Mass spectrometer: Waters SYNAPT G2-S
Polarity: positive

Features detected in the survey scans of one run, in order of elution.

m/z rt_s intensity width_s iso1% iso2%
150.029 98 1.7e3 12 - -
159.065 98 1.3e3 16 - -
158.961 98 3.4e2 31 - -
244.062 102 1.4e3 16 - -
113.964 102 1.4e3 51 - -
128.045 107 1.9e3 16 - -
230.081 110 2.2e3 41 - -
316.094 110 2.0e3 21 - -
169.072 110 1.7e3 33 - -
124.076 110 1.7e3 17 - -
162.022 115 2.1e3 29 - -
226.069 115 2.0e3 32 - -
182.118 115 2.0e3 16 - -
199.094 115 1.8e3 42 - -
370.113 115 1.7e3 20 - -
216.066 115 1.7e3 20 - -
193.098 115 1.6e3 20 - -
162.092 115 1.2e3 25 - -
168.102 115 1.2e3 17 - -
154.086 119 2.2e3 29 - -
292.119 119 2.0e3 37 - -
293.112 119 1.8e3 42 - -
165.102 119 1.5e3 17 - -
212.128 119 1.5e3 24 - -
234.112 122 2.1e3 25 - -
453.098 122 2.0e3 17 - -
299.109 122 1.9e3 29 - -
177.103 122 1.8e3 37 - -
264.122 122 1.8e3 24 - -
276.124 122 1.8e3 37 - -
369.115 122 1.5e3 61 - -
108.045 122 1.4e3 65 - -
278.101 127 2.2e3 37 - -
246.111 127 2.1e3 24 - -
183.064 127 1.8e3 46 - -
396.129 127 1.8e3 32 - -
233.128 127 1.7e3 25 - -
306.135 127 1.7e3 86 - -
236.127 127 1.4e3 34 - -
135.092 127 1.3e3 37 - -
202.086 131 2.2e3 37 - -
280.116 131 2.0e3 25 - -
181.086 131 1.9e3 41 - -
218.117 131 1.8e3 20 - -
135.081 131 1.8e3 65 - -
161.060 131 1.2e3 74 - -
288.126 131 1.2e3 22 - -
260.129 131 1.0e3 41 - -
325.125 135 2.1e3 46 - -
205.122 135 1.6e3 45 - -
313.125 135 1.6e3 17 - -
257.097 135 1.6e3 37 - -
161.096 135 1.3e3 29 - -
167.107 139 2.3e3 42 - -
308.149 139 2.1e3 33 - -
465.135 144 1.1e3 29 - -
251.090 147 2.2e3 54 - -
323.112 147 2.1e3 29 - -
373.146 147 2.0e3 29 - -
183.101 147 2.0e3 54 - -
173.132 147 1.4e3 37 - -
293.136 147 1.4e3 24 - -
215.125 147 1.3e3 20 - -
233.079 151 2.2e3 61 - -
309.130 151 2.1e3 42 - -
305.099 151 1.9e3 45 - -
469.203 151 1.5e3 52 - -
189.091 151 1.3e3 77 - -
113.986 151 1.2e3 29 - -
318.133 151 8.6e2 37 - -
121.101 156 1.8e3 49 - -
268.119 156 1.7e3 29 - -
159.117 156 1.6e3 49 - -
237.110 156 1.1e3 40 - -
257.081 156 1.0e3 52 - -
175.075 156 9.3e2 69 - -
275.091 156 9.2e2 73 - -
221.117 156 7.3e2 45 - -
273.073 156 6.9e2 33 - -
143.086 156 5.5e2 29 - -
281.136 159 1.5e3 37 - -
439.157 159 1.3e3 29 - -
203.070 159 9.7e2 44 - -
403.098 159 8.9e2 32 - -
351.104 159 8.8e2 52 - -
131.086 164 1.7e3 77 - -
302.101 164 1.4e3 44 - -
192.102 164 1.3e3 20 - -
355.174 164 1.2e3 20 - -
255.120 164 7.3e2 25 - -
309.167 164 5.1e2 33 - -
133.065 168 2.0e3 25 - -
189.128 168 1.4e3 49 - -
173.097 168 1.4e3 25 - -
137.097 168 1.4e3 65 - -
161.133 168 1.3e3 53 - -
201.164 168 8.0e2 57 - -
182.081 172 1.5e3 57 - -
183.115 172 5.8e2 28 - -
157.102 172 5.6e2 61 - -
447.125 172 5.1e2 60 - -
295.151 176 2.2e3 28 - -
421.146 176 1.7e3 33 - -
304.154 176 9.7e2 28 - -
423.124 176 6.0e2 25 - -
219.101 179 1.9e3 33 - -
666.542 179 1.7e3 17 - -
417.114 179 9.0e2 20 - -
311.182 184 1.9e3 25 - -
235.097 184 1.8e3 40 - -
329.212 184 8.5e2 28 - -
343.136 184 7.6e2 32 - -
467.152 188 2.2e3 21 - -
287.125 188 2.1e3 28 - -
123.081 188 2.0e3 25 - -
469.166 188 1.8e3 21 - -
116.071 188 8.5e2 37 - -
217.123 188 8.0e2 52 - -
384.136 192 1.8e3 35 - -
411.164 192 1.5e3 20 - -
481.216 192 1.5e3 28 - -
231.101 192 1.4e3 62 - -
218.079 192 1.3e3 32 - -
265.143 192 9.4e2 45 - -
260.089 196 1.9e3 21 - -
119.050 196 1.7e3 41 - -
195.101 196 1.5e3 23 - -
217.085 196 1.4e3 69 - -
252.124 196 9.8e2 25 - -
136.931 196 9.4e2 137 - -
223.062 196 9.4e2 25 - -
243.121 196 9.0e2 20 - -
207.113 196 8.9e2 52 - -
193.051 196 7.2e2 28 - -
116.975 196 4.5e2 48 - -
237.936 196 4.4e2 28 - -
426.182 196 4.1e2 36 - -
146.060 201 2.0e3 15 - -
273.167 201 1.9e3 15 - -
195.065 201 1.9e3 41 - -
311.148 201 1.3e3 12 - -
279.122 201 1.2e3 43 - -
253.104 201 1.1e3 33 - -
313.108 201 1.0e3 36 - -
229.122 201 8.5e2 20 - -
167.088 201 3.2e2 23 - -
147.117 204 1.2e3 73 - -
277.105 204 9.8e2 20 - -
219.174 204 7.5e2 53 - -
244.098 204 7.0e2 36 - -
201.956 204 6.3e2 100 - -
301.110 204 5.9e2 32 - -
245.116 204 3.1e2 32 - -
371.167 208 2.2e3 23 - -
401.117 208 2.1e3 25 - -
250.111 208 1.9e3 12 - -
151.040 208 1.7e3 28 - -
429.116 208 1.2e3 15 - -
229.141 208 1.2e3 25 - -
291.120 208 1.0e3 25 - -
259.097 208 9.2e2 35 - -
195.137 208 6.2e2 25 - -
309.130 212 1.4e3 20 - -
245.894 212 4.6e2 69 - -
199.112 212 4.0e2 20 - -
467.189 212 3.7e2 49 - -
269.910 212 2.9e2 53 - -
309.167 216 1.3e3 16 - -
448.251 216 6.2e2 25 - -
232.096 216 4.1e2 23 - -
116.951 216 3.8e2 48 - -
491.166 216 3.3e2 25 - -
316.212 221 2.2e3 16 - -
149.061 221 1.8e3 16 - -
513.136 221 1.1e3 40 - -
341.108 221 1.0e3 43 - -
233.013 221 7.4e2 41 - -
297.115 221 6.2e2 25 - -
154.966 221 4.0e2 25 - -
287.131 224 2.2e3 33 - -
173.058 224 2.0e3 28 - -
133.102 224 2.0e3 16 - -
305.136 224 1.7e3 36 - -
359.131 224 1.4e3 20 - -
267.157 224 1.0e3 41 - -
255.120 224 8.8e2 12 - -
227.070 224 6.5e2 48 - -
221.155 224 6.2e2 81 - -
249.111 229 1.7e3 36 - -
307.116 229 1.7e3 20 - -
173.079 229 1.6e3 15 - -
161.096 229 1.5e3 20 - -
477.135 229 1.1e3 33 - -
499.118 229 9.1e2 20 - -
467.162 229 3.7e2 32 - -
293.101 229 3.6e2 28 - -
326.196 232 2.0e3 20 - -
165.055 232 2.0e3 20 - -
229.082 232 1.7e3 25 - -
379.098 232 1.4e3 12 - -
689.270 232 4.3e2 32 - -
124.956 232 3.8e2 137 - -
443.154 236 1.6e3 20 - -
423.126 236 1.5e3 28 - -
405.116 236 1.4e3 28 - -
263.090 236 1.4e3 28 - -
343.140 236 1.0e3 23 - -
277.142 236 7.9e2 23 - -
389.121 236 4.0e2 25 - -
319.117 236 3.6e2 36 - -
339.178 236 2.7e2 36 - -
173.133 241 2.2e3 16 - -
209.154 241 1.6e3 33 - -
269.136 241 1.5e3 28 - -
431.136 241 4.8e2 20 - -
421.147 244 1.5e3 23 - -
125.987 244 1.4e3 73 - -
283.095 244 6.6e2 40 - -
147.044 244 6.0e2 20 - -
209.927 244 4.4e2 56 - -
207.112 244 3.7e2 36 - -
548.270 249 1.5e3 20 - -
471.182 249 1.5e3 20 - -
399.162 249 1.4e3 25 - -
261.130 249 3.2e2 33 - -
431.129 252 2.2e3 25 - -
287.092 252 1.9e3 13 - -
326.197 252 1.7e3 16 - -
151.076 252 1.6e3 33 - -
182.058 252 1.6e3 16 - -
117.935 252 1.0e3 165 - -
309.130 252 8.9e2 12 - -
523.252 257 9.9e2 28 - -
455.186 257 8.0e2 80 - -
269.190 257 6.8e2 48 - -
309.172 257 5.0e2 32 - -
277.107 257 4.8e2 32 - -
214.918 257 4.0e2 53 - -
179.917 257 3.9e2 73 - -
138.991 257 2.6e2 32 - -
221.115 260 1.2e3 32 - -
268.097 260 5.6e2 51 - -
410.187 260 4.9e2 23 - -
282.222 260 4.2e2 40 - -
318.136 260 2.7e2 23 - -
103.055 264 2.1e3 15 - -
227.143 264 1.7e3 23 - -
413.141 264 1.6e3 15 - -
141.070 264 1.2e3 15 - -
117.070 264 1.1e3 15 - -
237.110 264 8.9e2 23 - -
287.099 264 7.3e2 40 - -
243.137 264 3.8e2 48 - -
138.055 264 3.2e2 33 - -
203.107 269 2.2e3 25 - -
177.128 269 2.2e3 17 - -
211.111 269 2.1e3 20 - -
128.062 269 2.0e3 17 - -
183.117 269 2.0e3 20 - -
131.086 269 2.0e3 17 - -
132.081 269 2.0e3 20 - -
157.102 269 1.7e3 17 - -
159.081 269 1.5e3 33 - -
217.085 269 1.3e3 28 - -
189.128 269 1.3e3 17 - -
109.102 269 1.3e3 32 - -
237.147 269 1.3e3 28 - -
173.056 269 1.2e3 20 - -
121.102 269 1.2e3 25 - -
351.141 269 1.1e3 40 - -
171.117 269 9.7e2 32 - -
155.060 269 9.6e2 20 - -
187.076 269 9.5e2 41 - -
189.091 269 9.3e2 17 - -
155.086 269 9.1e2 36 - -
217.122 269 8.9e2 32 - -
179.107 269 8.8e2 32 - -
169.100 269 8.5e2 21 - -
185.132 269 8.4e2 15 - -
263.127 269 8.2e2 40 - -
109.065 269 7.7e2 65 - -
154.967 269 6.7e2 45 - -
203.143 269 5.5e2 28 - -
210.111 269 3.9e2 32 - -
149.023 269 3.3e2 40 - -
469.203 272 2.1e3 13 - -
195.138 272 1.6e3 23 - -
175.111 272 1.2e3 17 - -
301.162 272 9.4e2 25 - -
139.956 272 6.0e2 28 - -
219.100 272 4.6e2 40 - -
191.070 277 1.4e3 20 - -
233.153 277 1.0e3 33 - -
253.193 277 5.0e2 25 - -
235.133 280 1.9e3 28 - -
158.962 280 9.9e2 189 - -
467.190 280 6.0e2 15 - -
193.131 280 4.4e2 64 - -
219.138 285 2.1e3 15 - -
205.122 285 2.1e3 15 - -
273.110 285 2.0e3 20 - -
299.200 285 1.5e3 16 - -
453.104 285 1.3e3 32 - -
271.204 285 1.1e3 25 - -
235.093 285 8.1e2 81 - -
113.941 285 5.0e2 40 - -
385.120 289 2.3e3 23 - -
184.884 289 5.5e2 20 - -
192.949 289 5.0e2 88 - -
167.058 289 3.8e2 51 - -
121.065 292 2.1e3 12 - -
229.086 292 1.6e3 36 - -
268.910 292 1.5e3 97 - -
144.992 292 1.2e3 101 - -
307.148 292 7.0e2 28 - -
207.107 292 5.9e2 33 - -
191.941 292 4.9e2 52 - -
259.093 292 4.1e2 51 - -
357.843 292 2.1e2 28 - -
307.115 297 1.1e3 20 - -
236.939 297 1.1e3 89 - -
163.076 297 1.0e3 16 - -
245.894 297 8.9e2 61 - -
130.967 297 8.7e2 129 - -
131.951 297 6.8e2 88 - -
237.935 297 5.4e2 89 - -
156.043 297 3.8e2 68 - -
145.930 297 3.4e2 59 - -
190.933 300 1.9e3 169 - -
457.204 300 1.8e3 21 - -
151.075 300 1.2e3 20 - -
208.944 300 7.9e2 165 - -
399.162 300 7.6e2 21 - -
114.972 300 6.7e2 84 - -
471.181 300 4.2e2 16 - -
307.859 300 3.6e2 68 - -
197.909 300 3.4e2 51 - -
177.055 305 1.4e3 24 - -
289.104 305 1.4e3 16 - -
379.099 305 1.4e3 21 - -
385.145 305 1.2e3 24 - -
476.249 305 9.8e2 21 - -
179.034 305 4.2e2 24 - -
278.102 305 4.0e2 24 - -
213.922 305 2.8e2 56 - -
297.167 308 1.8e3 28 - -
218.928 308 1.2e3 125 - -
223.907 308 9.9e2 125 - -
214.917 308 4.4e2 68 - -
117.960 308 4.0e2 68 - -
192.923 308 3.5e2 61 - -
215.126 308 3.1e2 33 - -
269.910 308 3.1e2 31 - -
201.887 308 3.0e2 48 - -
262.857 308 2.6e2 28 - -
166.959 308 1.9e2 36 - -
359.150 308 1.5e2 36 - -
159.957 313 1.1e3 209 - -
431.189 313 6.7e2 24 - -
245.165 313 3.6e2 31 - -
188.937 313 2.3e2 23 - -
345.178 317 1.2e3 33 - -
126.972 317 1.2e3 255 - -
168.102 317 7.3e2 36 - -
209.939 317 6.8e2 97 - -
327.169 317 3.9e2 23 - -
108.081 317 2.9e2 28 - -
173.982 317 2.8e2 51 - -
271.205 320 2.0e3 28 - -
233.079 320 1.7e3 24 - -
253.195 320 1.3e3 15 - -
151.923 320 1.3e3 92 - -
167.917 320 8.4e2 124 - -
401.178 320 4.9e2 36 - -
286.920 320 4.8e2 28 - -
191.070 320 3.9e2 28 - -
116.951 320 3.6e2 68 - -
149.907 320 3.1e2 40 - -
153.066 320 3.0e2 25 - -
125.097 325 1.6e3 24 - -
112.956 325 8.6e2 160 - -
250.900 325 6.8e2 84 - -
245.078 325 5.0e2 76 - -
179.917 325 4.2e2 76 - -
220.112 325 2.9e2 68 - -
245.099 328 7.6e2 25 - -
280.098 328 2.9e2 56 - -
141.959 333 1.2e3 209 - -
455.183 333 1.1e3 36 - -
187.075 333 8.9e2 25 - -
209.927 333 5.7e2 76 - -
316.212 333 5.0e2 20 - -
107.049 336 2.2e3 20 - -
115.055 336 2.0e3 13 - -
425.142 336 1.9e3 28 - -
217.084 341 1.6e3 23 - -
343.131 341 7.6e2 28 - -
191.940 341 5.2e2 28 - -
345.187 345 1.8e3 25 - -
195.137 345 1.1e3 28 - -
